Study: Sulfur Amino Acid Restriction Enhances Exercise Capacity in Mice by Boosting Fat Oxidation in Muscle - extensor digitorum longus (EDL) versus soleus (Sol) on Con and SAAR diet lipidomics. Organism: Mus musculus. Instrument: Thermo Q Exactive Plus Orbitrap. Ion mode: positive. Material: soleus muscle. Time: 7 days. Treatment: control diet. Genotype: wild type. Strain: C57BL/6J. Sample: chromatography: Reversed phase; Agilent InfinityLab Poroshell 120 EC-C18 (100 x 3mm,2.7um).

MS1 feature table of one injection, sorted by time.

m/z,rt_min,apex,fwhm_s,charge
971.585,11.16,4.1e5,13,1
794.530,11.16,3.9e5,6,1
333.315,11.16,3.8e5,39,-
386.326,11.16,3.6e5,10,-
571.354,11.18,2.8e6,34,1
319.299,11.18,1.4e6,11,1
424.378,11.18,8.3e5,10,1
505.461,11.18,8.2e5,14,1
468.383,11.18,6.1e5,8,1
864.574,11.18,5.4e5,17,1
327.226,11.18,4.2e5,10,-
326.341,11.18,3.7e5,8,-
580.433,11.20,7.2e5,10,1
341.283,11.20,4.9e5,57,1
840.538,11.20,4.0e5,32,1
451.375,11.20,3.7e5,6,-
796.512,11.25,5.1e5,18,-
414.357,11.25,3.5e5,11,-
435.419,11.27,3.4e6,10,1
402.336,11.27,4.5e5,10,-
796.548,11.27,3.5e5,15,1
552.483,11.30,1.3e6,10,1
409.403,11.32,7.9e5,17,1
778.501,11.32,4.5e5,15,1
670.459,11.32,4.5e5,21,1
840.574,11.32,3.6e5,15,-
459.430,11.34,2.3e6,10,1
433.415,11.34,2.2e6,8,1
536.540,11.34,1.4e6,10,1
382.307,11.34,1.0e6,10,-
489.427,11.34,9.5e5,11,1
467.445,11.34,7.1e5,10,1
719.644,11.34,6.5e5,8,1
824.543,11.34,6.4e5,33,1
324.326,11.34,4.7e5,10,-
606.582,11.34,4.5e5,15,1
484.472,11.34,3.8e5,10,-
566.550,11.34,3.6e5,15,1
459.417,11.37,1.5e6,10,1
524.540,11.37,1.1e6,8,1
